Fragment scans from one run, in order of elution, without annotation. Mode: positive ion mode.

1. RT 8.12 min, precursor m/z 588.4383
86.1049 8
97.1045 8
104.1065 100
105.1109 13
121.0294 8
125.0009 17
132.9643 9
163.1147 7
171.1057 7
179.0655 8
181.0209 12
184.0716 96
185.0752 9
189.0104 6
192.9826 9
194.0861 6
197.1096 7
205.0930 8
219.0014 9
247.0920 10
251.1305 8
255.1155 7
309.1295 7
313.1672 9
341.1746 7
431.2204 7
586.4164 9
588.4335 75

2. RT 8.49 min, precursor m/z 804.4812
119.0172 10
120.0827 28
121.0818 8
223.1077 100
224.1101 12
276.1684 8
336.1895 10
382.2683 36
393.2086 10
467.3546 13
479.4093 7
495.3534 32
496.3542 21
603.5251 10
619.5285 36
620.5419 14
621.4966 7
621.5468 21
636.8879 11
637.3818 8
642.4156 13
668.3679 8
693.4203 13
693.9371 9
721.4097 7
766.9760 7
767.4570 12
795.9773 9

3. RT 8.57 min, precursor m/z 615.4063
109.1057 5
111.0485 5
123.0412 6
165.0538 8
165.0850 7
179.0257 5
195.0968 10
214.9938 5
215.0872 5
238.1230 6
239.1184 5
242.1749 5
255.0654 10
256.0876 5
264.2424 5
279.1775 4
292.1296 5
327.1693 6
333.1531 6
334.1586 10
335.1650 100
336.1693 25
351.1634 14
352.1644 5
353.1725 19
355.0609 5
511.2909 5
525.3242 4

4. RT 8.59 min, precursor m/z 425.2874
96.0887 7
110.9548 6
121.0639 9
121.1000 7
137.0565 6
140.9854 6
179.1369 6
193.0886 8
194.9639 5
216.1855 7
226.9471 7
233.1115 7
240.0926 8
251.0891 8
253.0633 7
263.1350 10
265.1008 10
320.1244 6
321.1530 7
323.1824 9
336.3033 5
340.3226 6
347.2965 6
374.3092 10
425.2841 100

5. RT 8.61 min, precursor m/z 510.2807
99.0428 24
124.9994 9
147.1176 9
184.0651 9
188.0637 8
191.1801 11
206.1194 9
209.0788 9
231.1767 11
237.1094 10
238.0285 9
247.1261 10
249.0708 10
263.1698 10
265.2299 10
271.1778 8
277.1021 8
281.2189 8
282.8294 9
293.1803 13
336.3585 17
349.1954 8
349.3612 9
447.3736 9
449.2827 8
453.2190 30
507.3129 11
510.2781 100

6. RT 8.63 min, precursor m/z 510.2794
119.0535 21
125.1023 16
131.0695 14
134.0383 10
137.1281 15
183.0620 11
185.0119 12
197.9944 9
205.0886 13
231.2156 12
242.1595 12
254.1217 11
265.0398 11
269.0758 12
279.1806 9
282.0574 9
293.1384 10
311.2988 15
325.1583 12
337.1002 15
353.1282 10
389.3600 12
441.3798 9
453.2115 37
454.2083 23
454.2558 10
493.2410 11
510.2813 100

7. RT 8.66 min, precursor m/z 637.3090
87.0427 5
123.0399 7
130.0428 5
136.1171 7
155.0102 6
167.0289 5
191.0756 6
217.1896 6
227.0436 6
291.2265 5
295.1073 8
297.1002 5
335.1963 5
337.0229 23
339.0247 5
341.3059 6
353.1122 5
393.0864 34
403.2142 7
469.1198 12
525.0911 6
525.1791 39
526.1932 11
527.1798 6
581.2386 100
582.2397 29
635.4178 6
637.3055 22

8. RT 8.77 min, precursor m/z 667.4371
119.0861 3
123.0419 5
181.0767 3
184.0680 5
188.9990 4
209.0384 3
221.1075 3
227.0373 3
241.0511 3
279.1198 4
283.1073 3
295.1510 4
347.2603 3
359.1691 13
360.1855 16
361.1831 100
362.1862 31
363.1822 5
379.2010 4
381.2032 4
409.2185 4
418.3399 4
453.2156 3
481.3936 4
612.4310 4

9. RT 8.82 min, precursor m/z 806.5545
136.0896 8
184.0749 20
223.0909 10
233.2305 14
236.2321 14
264.2667 40
265.2708 12
283.2745 10
309.1287 8
319.1460 11
341.3069 13
347.1510 8
353.2661 12
366.2674 9
421.2717 13
429.2844 8
434.4384 11
464.4449 100
465.4530 24
603.5466 17
604.5331 16
618.4966 9
619.5224 23
620.5319 26
621.5413 18
626.5060 8
702.3972 9
804.5222 8

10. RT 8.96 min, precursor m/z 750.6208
140.0838 10
163.0734 9
164.1051 9
179.1123 9
183.0676 9
184.0774 41
185.0745 17
210.0556 9
221.1706 9
234.1509 9
236.1606 37
249.1730 8
250.1755 100
251.1867 20
254.1488 12
266.1700 22
294.1696 9
323.1456 13
363.2953 9
364.2332 10
365.1989 9
365.2968 28
366.3026 10
377.3039 9
408.3070 10
412.2515 8
421.1790 10
606.5671 13

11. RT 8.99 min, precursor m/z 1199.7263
138.0547 4
168.0706 5
169.0681 4
186.0769 4
204.0866 10
366.1383 100
367.1403 16
368.1423 5
492.4720 13
528.1892 8
654.5160 3
655.5293 3
690.2473 9
816.5854 3

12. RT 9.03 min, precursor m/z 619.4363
104.1051 10
105.0688 6
123.0437 14
123.0792 6
162.0795 6
164.0819 6
172.9908 8
189.0956 6
199.0275 6
203.0240 8
256.9809 7
285.1168 7
293.1223 7
335.1592 19
336.1725 16
337.1791 100
338.1844 37
341.1507 10
349.1888 6
353.1966 7
354.1953 12
355.1919 97
356.1913 25
519.4005 6
557.4084 6
616.4657 15
617.3289 43
617.4615 9

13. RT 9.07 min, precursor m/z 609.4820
104.1049 8
123.0415 5
179.1106 3
185.0772 3
251.1244 4
265.1077 3
283.2677 3
307.1518 4
327.2262 100
328.2296 12
553.3599 15
606.3967 3
607.3738 4
607.4077 4

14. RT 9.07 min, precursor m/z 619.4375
85.0619 8
137.0634 8
140.0615 8
165.0523 13
213.0065 13
235.1272 8
255.1251 8
272.2564 8
279.1057 8
281.1378 11
297.1505 8
305.1769 8
329.1530 8
334.1745 8
335.1789 11
337.1766 30
338.1875 13
353.1941 9
355.1913 99
356.1943 17
365.2298 8
377.2771 8
381.2121 8
432.2521 8
617.3301 100
617.3954 16
617.4719 13
619.4369 10

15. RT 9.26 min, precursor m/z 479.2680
59.0333 6
123.0798 11
130.0656 8
135.0016 9
137.0523 6
157.1586 6
158.9351 6
164.9287 8
171.0136 6
181.0843 7
195.1008 7
207.0338 6
207.1354 7
231.1717 6
237.1080 5
262.1185 5
263.1254 6
283.0921 6
295.1964 6
298.1278 5
299.0626 5
309.1646 5
339.2582 5
349.0680 8
351.1810 8
403.1119 6
419.2733 5
479.2668 100

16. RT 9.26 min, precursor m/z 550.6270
99.0452 18
109.0784 7
117.9603 8
123.0444 8
147.0062 9
179.0677 7
184.0753 11
193.0868 7
207.1088 9
225.0431 8
233.1117 9
236.2379 9
247.1673 12
263.1295 13
267.1153 10
277.1469 10
291.2529 9
293.1728 8
324.1433 8
376.3907 12
377.3956 14
378.4007 11
423.2133 7
439.1544 7
475.4161 8
477.3506 7
489.3884 10
550.6283 100

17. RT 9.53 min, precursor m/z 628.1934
123.0401 6
167.0534 16
223.0637 37
224.0649 5
225.0434 31
266.9995 10
267.1205 4
268.9695 6
281.0525 12
282.0493 4
283.0496 5
285.0081 35
286.0109 11
287.0094 4
297.0852 7
299.0635 56
300.0642 11
301.0641 6
341.0267 6
355.0694 100
356.0689 30
357.0685 16
359.0246 14
360.0328 10
371.0993 17
372.0981 5
429.0852 12
430.0804 5

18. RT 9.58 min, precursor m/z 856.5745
121.0597 1
124.0503 2
184.0757 5
193.0454 2
207.1005 1
258.0627 2
267.0711 1
279.2337 3
295.2375 2
356.1334 1
383.1672 2
383.1933 2
386.1852 1
386.2377 2
401.3605 1
410.2717 1
434.2371 2
435.2105 1
437.2118 2
441.2086 1
528.5016 1
565.5192 2
586.3343 1
598.1774 2
695.5531 1
699.5950 2
816.4167 2
856.5723 100

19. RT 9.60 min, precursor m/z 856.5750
167.0565 1
179.1076 1
184.0727 4
197.0792 2
221.0694 1
225.0389 1
237.1020 1
237.1292 1
265.1502 1
279.2376 1
295.1602 1
299.1785 1
319.1942 1
324.1936 1
385.1562 1
395.2091 1
416.0452 1
423.1589 1
437.2361 1
441.2166 1
469.2130 1
535.2416 1
537.2206 1
555.3839 1
570.0428 1
853.4774 1
853.5688 1
856.5738 100

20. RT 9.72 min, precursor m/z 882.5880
99.0506 2
123.0425 4
184.0733 4
209.0834 3
215.1405 2
221.0808 2
243.1198 2
244.1618 2
249.0982 2
251.0789 2
264.1763 2
329.0977 2
353.1480 2
369.1095 2
387.1607 2
413.2350 2
518.3427 2
518.3859 3
521.2782 2
521.4093 2
537.5010 4
550.3488 2
577.5271 2
603.5306 2
605.5552 2
606.5376 2
880.5096 2
882.5923 100

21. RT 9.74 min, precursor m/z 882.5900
165.1674 3
177.1678 2
184.0717 5
197.0772 2
205.1304 2
209.0755 2
221.0797 3
255.1153 2
364.1478 2
387.0909 2
387.3223 2
391.2438 2
393.2298 2
503.3161 2
509.2962 2
517.3578 4
518.3427 2
519.3436 2
536.5190 2
581.2897 2
605.5479 4
651.3768 2
676.3235 2
678.2985 2
830.0844 2
866.6791 2
879.4881 2
882.5901 100

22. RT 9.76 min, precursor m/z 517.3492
99.0456 3
103.0170 4
107.0461 3
109.0240 3
137.0887 3
139.0770 5
139.1080 3
141.0128 3
164.0480 4
165.0525 7
178.1314 3
197.0841 3
198.0304 3
211.1283 3
253.0666 4
261.0738 4
264.2763 3
305.1282 5
361.1932 14
362.2035 3
362.3033 3
370.2812 3
417.2596 9
417.3327 3
433.2924 4
489.3603 3
515.4120 4
517.3484 100

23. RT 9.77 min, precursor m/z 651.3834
123.0413 9
125.0219 11
134.1051 8
173.1169 10
177.1170 9
184.0770 18
194.0540 10
205.0818 10
221.0032 8
221.0183 11
223.0184 21
229.1444 9
251.1226 16
267.1203 24
281.0991 8
295.2666 9
301.1368 14
335.2259 11
342.2692 10
361.1967 9
364.1766 10
365.2272 9
367.1622 9
383.1768 9
413.2733 13
495.2983 28
649.4868 8
651.3886 100

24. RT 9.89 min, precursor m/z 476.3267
94.0672 10
109.0692 12
111.0819 9
123.1185 8
145.0061 8
145.1038 11
153.1267 8
163.0732 11
183.0980 8
191.0652 9
207.0654 8
220.0685 8
235.0504 60
236.0519 14
255.1162 10
291.1143 100
292.1194 14
307.1034 10
323.2042 8
328.1350 9
347.1738 85
348.1796 30
349.1559 10
362.2053 9
403.2550 17
457.2523 8
473.2678 9
473.3986 9

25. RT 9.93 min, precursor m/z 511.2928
95.0867 18
98.9816 10
123.0421 15
131.0754 10
135.1093 10
137.0598 8
138.0710 13
144.0972 9
153.0959 9
177.1661 8
191.1835 8
193.0849 22
193.1577 10
196.0712 8
208.0708 11
235.0963 9
235.1290 10
237.1421 12
239.1241 17
251.1862 9
276.1596 10
293.1380 12
311.1794 10
351.1789 8
381.1927 12
390.2117 8
434.2561 11
511.2894 100

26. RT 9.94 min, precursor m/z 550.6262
101.0617 6
109.1036 8
121.1007 5
178.0994 5
181.0886 5
193.0205 5
209.0860 8
209.1821 6
221.0773 6
225.1074 5
232.0598 5
235.1252 6
237.1143 6
249.1050 7
250.1491 5
261.1805 5
279.1744 5
291.1798 5
309.1643 6
365.1627 7
376.3972 11
377.3961 7
395.3947 5
429.3128 5
489.3006 5
511.2896 5
531.4059 6
550.6266 100

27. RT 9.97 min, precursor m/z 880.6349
184.0729 6
256.2640 3
264.2693 3
282.2795 8
290.2661 3
300.2841 9
318.2967 8
319.3051 5
502.4935 3
520.5096 8
538.5156 50
539.5240 18
540.5250 6
556.5279 100
557.5331 34
558.5295 6

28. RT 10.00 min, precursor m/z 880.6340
282.2793 9
300.2863 9
318.2978 11
520.5065 5
538.5173 53
539.5212 20
556.5292 100
557.5317 40
558.5404 7
559.5542 3

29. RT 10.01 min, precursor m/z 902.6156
140.0691 3
185.0802 3
192.0325 3
193.0773 3
196.0702 3
239.0934 3
253.1409 4
265.1831 3
321.2072 4
327.1316 3
329.2130 3
385.1981 4
389.2361 3
437.2083 3
443.2186 3
444.3892 3
451.0375 3
463.2566 3
483.2542 3
485.2466 5
485.3683 5
493.2224 3
546.1740 3
603.5263 3
605.5548 8
616.4317 4
900.6840 3
902.6164 100

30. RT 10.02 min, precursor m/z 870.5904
137.1323 1
157.0876 2
175.1576 2
184.0734 8
187.1131 2
191.1059 1
191.9028 2
211.0930 1
212.1830 2
237.1001 2
321.9793 2
354.8524 1
383.1664 2
383.2127 2
383.3285 2
385.1837 6
407.1906 2
411.1951 2
426.2466 2
434.2483 2
435.3154 2
451.1694 1
457.2065 2
463.3849 2
467.1834 1
495.2298 1
623.3290 2
870.5917 100

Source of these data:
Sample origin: Homo sapiens
Instrument: maXis
This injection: method: Bruker maXis Impact II, C18 reversed-phase LC-MS/MS; extract: ethyl acetate and methanol; clinical group: cystic fibrosis; material: sputum
Title: Longitudinal CF Sputum Samples
Keywords: Cystic Fibrosis
